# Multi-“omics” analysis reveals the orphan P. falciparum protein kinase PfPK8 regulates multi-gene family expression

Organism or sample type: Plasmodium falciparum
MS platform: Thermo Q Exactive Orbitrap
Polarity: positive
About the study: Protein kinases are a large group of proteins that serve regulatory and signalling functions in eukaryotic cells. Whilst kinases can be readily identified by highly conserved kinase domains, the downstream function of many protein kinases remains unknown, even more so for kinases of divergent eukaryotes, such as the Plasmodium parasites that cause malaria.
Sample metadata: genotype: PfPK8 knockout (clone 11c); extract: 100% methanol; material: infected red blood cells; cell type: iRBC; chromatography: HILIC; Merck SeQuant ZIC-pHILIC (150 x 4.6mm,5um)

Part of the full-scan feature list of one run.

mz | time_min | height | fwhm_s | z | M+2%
304.176 | 11.34 | 1.2e5 | 23 | - | -
337.679 | 11.36 | 7.1e5 | 14 | 1 | -
132.084 | 11.36 | 2.2e5 | 9 | - | -
297.145 | 11.36 | 2.0e5 | 12 | - | -
537.206 | 11.36 | 1.2e5 | 9 | - | -
282.192 | 11.36 | 1.1e5 | 19 | - | -
189.113 | 11.38 | 3.1e5 | 16 | - | -
581.341 | 11.38 | 2.0e5 | 12 | 1 | -
392.203 | 11.38 | 1.9e5 | 11 | - | -
257.124 | 11.38 | 1.7e5 | 21 | - | -
314.181 | 11.38 | 1.1e5 | 3 | - | -
187.090 | 11.40 | 4.5e5 | 7 | - | -
217.096 | 11.40 | 2.5e5 | 16 | - | -
338.181 | 11.41 | 3.4e5 | 12 | 2 | -
393.198 | 11.41 | 1.4e5 | 10 | - | -
277.731 | 11.41 | 1.3e5 | 10 | - | -
209.069 | 11.41 | 1.1e5 | 10 | - | -
209.090 | 11.41 | 1.0e5 | 13 | - | -
260.149 | 11.43 | 4.6e5 | 63 | - | -
399.235 | 11.43 | 3.6e5 | 14 | 1 | -
130.967 | 11.43 | 3.0e5 | 11 | - | -
253.079 | 11.43 | 2.4e5 | 15 | - | -
261.108 | 11.43 | 1.7e5 | 15 | - | -
674.351 | 11.43 | 1.3e5 | 15 | - | -
377.154 | 11.45 | 3.0e5 | 12 | - | -
340.206 | 11.45 | 2.9e5 | 10 | - | -
428.206 | 11.45 | 1.4e5 | 10 | - | -
356.755 | 11.45 | 1.4e5 | 14 | - | -
186.136 | 11.45 | 1.1e5 | 8 | - | -
139.075 | 11.45 | 1.1e5 | 14 | - | -
262.128 | 11.46 | 1.2e5 | 11 | - | -
262.103 | 11.48 | 5.6e5 | 12 | - | -
655.344 | 11.48 | 4.6e5 | 19 | 1 | -
217.141 | 11.48 | 3.1e5 | 16 | - | -
283.090 | 11.48 | 2.4e5 | 17 | - | -
340.193 | 11.48 | 1.3e5 | 16 | - | -
471.219 | 11.48 | 1.2e5 | 9 | - | -
393.128 | 11.48 | 1.2e5 | 9 | - | -
516.744 | 11.48 | 1.0e5 | 12 | - | -
355.172 | 11.50 | 6.1e5 | 13 | 1 | -
172.040 | 11.50 | 4.0e5 | 14 | - | -
100.112 | 11.50 | 2.2e5 | 19 | - | -
150.039 | 11.50 | 1.2e5 | 6 | - | -
284.086 | 11.53 | 1.4e5 | 12 | - | -
452.360 | 11.53 | 1.4e5 | 27 | - | -
104.053 | 11.55 | 6.4e5 | 13 | - | -
194.022 | 11.55 | 1.5e5 | 10 | - | -
102.055 | 11.55 | 1.2e5 | 8 | - | -
150.027 | 11.56 | 1.4e5 | 67 | - | -
347.249 | 11.56 | 1.3e5 | 8 | - | -
354.148 | 11.56 | 1.1e5 | 10 | - | -
144.081 | 11.56 | 1.0e5 | 12 | - | -
146.060 | 11.58 | 1.0e5 | 5 | - | -
243.053 | 11.60 | 8.5e5 | 14 | 1 | 9
177.086 | 11.60 | 6.8e5 | 18 | - | -
150.046 | 11.60 | 4.0e5 | 8 | - | -
150.075 | 11.60 | 2.3e5 | 10 | - | -
443.196 | 11.60 | 2.0e5 | 4 | - | -
388.157 | 11.60 | 1.8e5 | 11 | - | -
235.173 | 11.60 | 1.7e5 | 53 | - | -
536.212 | 11.60 | 1.6e5 | 6 | - | -
416.185 | 11.60 | 1.5e5 | 9 | - | -
446.225 | 11.60 | 1.3e5 | 13 | - | -
340.328 | 11.60 | 1.3e5 | 5 | - | -
409.187 | 11.62 | 4.4e5 | 12 | 1 | -
199.069 | 11.62 | 2.7e5 | 18 | - | -
511.761 | 11.62 | 2.2e5 | 16 | - | -
100.112 | 11.62 | 2.1e5 | 14 | - | -
225.160 | 11.62 | 1.2e5 | 9 | - | -
212.129 | 11.62 | 1.1e5 | 6 | - | -
431.169 | 11.62 | 1.1e5 | 11 | - | -
168.087 | 11.63 | 6.8e5 | 4 | - | -
130.966 | 11.63 | 3.8e5 | 10 | - | -
249.061 | 11.63 | 2.2e5 | 14 | - | -
132.965 | 11.63 | 1.4e5 | 6 | - | -
290.160 | 11.63 | 1.3e5 | 34 | - | -
239.127 | 11.63 | 1.1e5 | 13 | - | -
215.043 | 11.63 | 1.1e5 | 13 | - | -
300.706 | 11.63 | 1.1e5 | 16 | - | -
177.623 | 11.63 | 1.1e5 | 12 | - | -
234.077 | 11.68 | 6.5e5 | 74 | - | -
313.249 | 11.68 | 1.7e5 | 35 | - | -
512.263 | 11.68 | 1.4e5 | 10 | - | -
218.113 | 11.70 | 2.1e5 | 18 | - | -
193.095 | 11.70 | 1.1e5 | 14 | - | -
289.660 | 11.70 | 1.0e5 | 8 | - | -
366.133 | 11.72 | 3.5e5 | 15 | 1 | -
173.042 | 11.72 | 2.0e5 | 17 | - | -
250.051 | 11.73 | 3.0e5 | 71 | - | -
340.315 | 11.73 | 2.7e5 | 16 | - | -
289.158 | 11.75 | 3.0e5 | 18 | - | -
340.216 | 11.76 | 5.7e5 | 5 | - | -
212.074 | 11.76 | 3.2e5 | 5 | - | -
458.704 | 11.76 | 1.4e5 | 10 | - | -
916.401 | 11.76 | 1.2e5 | 11 | - | -
447.714 | 11.78 | 4.7e5 | 9 | 2 | -
895.423 | 11.78 | 1.9e5 | 14 | 1 | -
429.193 | 11.78 | 1.8e5 | 17 | 2 | -
395.178 | 11.78 | 1.4e5 | 13 | - | -
244.174 | 11.78 | 1.3e5 | 23 | - | -
322.187 | 11.78 | 1.3e5 | 14 | - | -
537.789 | 11.78 | 1.1e5 | 10 | 2 | -
188.128 | 11.80 | 3.3e5 | 20 | - | -
328.133 | 11.80 | 2.1e5 | 36 | - | -
100.112 | 11.80 | 2.0e5 | 6 | - | -
262.129 | 11.80 | 1.6e5 | 35 | - | -
498.231 | 11.80 | 1.3e5 | 14 | - | -
857.377 | 11.80 | 1.3e5 | 14 | 1 | -
462.851 | 11.80 | 1.1e5 | 22 | - | -
894.421 | 11.83 | 4.7e5 | 11 | - | -
282.049 | 11.83 | 2.0e5 | 14 | - | -
351.251 | 11.83 | 1.7e5 | 23 | - | -
277.083 | 11.83 | 1.6e5 | 15 | - | -
348.755 | 11.83 | 1.3e5 | 8 | - | -
112.050 | 11.85 | 7.6e5 | 13 | - | -
487.179 | 11.85 | 3.8e5 | 9 | 1 | -
245.186 | 11.85 | 3.5e5 | 95 | - | -
266.075 | 11.85 | 3.2e5 | 13 | - | -
419.315 | 11.85 | 1.4e5 | 22 | - | -
260.169 | 11.85 | 1.3e5 | 19 | - | -
248.124 | 11.87 | 1.8e5 | 22 | - | -
207.098 | 11.88 | 5.7e5 | 18 | - | -
720.320 | 11.88 | 2.5e5 | 15 | 1 | -
380.113 | 11.90 | 2.0e5 | 16 | - | -
235.080 | 11.90 | 1.2e5 | 13 | - | -
191.103 | 11.92 | 1.2e5 | 11 | - | -
214.101 | 11.93 | 5.0e5 | 23 | 1 | -
229.080 | 11.93 | 1.7e5 | 16 | - | -
249.096 | 11.93 | 1.5e5 | 14 | - | -
293.136 | 11.93 | 1.1e5 | 19 | - | -
339.119 | 11.95 | 1.7e5 | 15 | - | -
277.731 | 11.95 | 1.6e5 | 10 | - | -
122.081 | 11.97 | 1.2e5 | 14 | - | -
104.071 | 11.98 | 1.1e6 | 102 | - | -
340.204 | 11.98 | 2.4e5 | 19 | 2 | -
100.112 | 11.98 | 1.9e5 | 23 | - | -
307.060 | 11.98 | 1.6e5 | 19 | - | -
380.148 | 11.98 | 1.3e5 | 15 | - | -
157.086 | 11.98 | 1.1e5 | 15 | - | -
217.068 | 12.00 | 3.2e5 | 36 | - | -
161.081 | 12.00 | 1.3e5 | 16 | - | -
133.072 | 12.02 | 2.1e5 | 67 | - | -
340.805 | 12.02 | 1.9e5 | 22 | - | -
212.068 | 12.02 | 1.7e5 | 25 | - | -
453.411 | 12.02 | 1.6e5 | 81 | - | -
123.040 | 12.02 | 1.3e5 | 22 | - | -
227.200 | 12.02 | 1.2e5 | 29 | - | -
361.171 | 12.04 | 1.9e5 | 14 | - | -
156.077 | 12.04 | 1.3e5 | 35 | - | -
362.086 | 12.04 | 1.1e5 | 15 | - | -
205.069 | 12.05 | 3.7e5 | 56 | - | -
396.705 | 12.05 | 1.1e5 | 17 | 2 | -
166.050 | 12.07 | 5.3e5 | 123 | - | -
147.076 | 12.07 | 5.2e5 | 15 | - | -
213.123 | 12.07 | 3.1e5 | 54 | - | -
204.087 | 12.07 | 3.0e5 | 25 | - | -
343.306 | 12.07 | 2.5e5 | 82 | - | -
232.154 | 12.07 | 2.1e5 | 100 | - | -
169.058 | 12.07 | 1.8e5 | 10 | - | -
163.075 | 12.07 | 1.7e5 | 8 | - | -
143.070 | 12.07 | 1.5e5 | 15 | - | -
302.565 | 12.07 | 1.5e5 | 41 | - | -
123.080 | 12.07 | 1.4e5 | 25 | - | -
329.244 | 12.07 | 1.4e5 | 45 | - | -
412.304 | 12.07 | 1.3e5 | 13 | - | -
307.213 | 12.07 | 1.1e5 | 11 | - | -
289.049 | 12.08 | 4.8e5 | 40 | 1 | -
270.145 | 12.08 | 2.3e5 | 30 | - | -
297.120 | 12.08 | 2.3e5 | 12 | - | -
246.134 | 12.08 | 2.3e5 | 51 | - | -
138.055 | 12.08 | 1.3e5 | 43 | - | -
300.706 | 12.08 | 1.1e5 | 7 | - | -
222.097 | 12.08 | 1.1e5 | 14 | - | -
811.135 | 12.10 | 1.3e5 | 13 | - | -
167.034 | 12.13 | 4.7e5 | 32 | - | -
129.055 | 12.13 | 1.6e5 | 34 | - | -
196.134 | 12.13 | 1.3e5 | 20 | - | -
220.118 | 12.13 | 1.3e5 | 11 | - | -
340.191 | 12.13 | 1.2e5 | 16 | - | -
189.123 | 12.13 | 1.1e5 | 13 | - | -
810.133 | 12.15 | 3.9e5 | 12 | - | -
405.570 | 12.15 | 2.3e5 | 15 | 2 | -
832.113 | 12.17 | 1.1e5 | 12 | - | -
227.103 | 12.17 | 1.1e5 | 19 | - | -
506.225 | 12.18 | 3.3e5 | 16 | - | -
348.755 | 12.18 | 1.2e5 | 15 | - | -
243.109 | 12.22 | 2.8e5 | 17 | - | -
212.074 | 12.22 | 2.6e5 | 23 | - | -
340.314 | 12.22 | 2.2e5 | 9 | 2 | -
247.129 | 12.23 | 8.9e5 | 14 | 1 | -
218.113 | 12.23 | 2.2e5 | 15 | - | -
245.113 | 12.23 | 1.9e5 | 35 | - | -
165.076 | 12.23 | 1.1e5 | 8 | - | -
718.019 | 12.23 | 1.1e5 | 7 | - | -
212.122 | 12.23 | 1.1e5 | 17 | - | -
274.092 | 12.25 | 2.7e5 | 16 | - | -
153.054 | 12.25 | 2.0e5 | 14 | - | -
734.568 | 12.25 | 1.5e5 | 35 | - | -
339.754 | 12.27 | 1.2e5 | 27 | - | -
719.540 | 12.27 | 1.1e5 | 20 | - | -
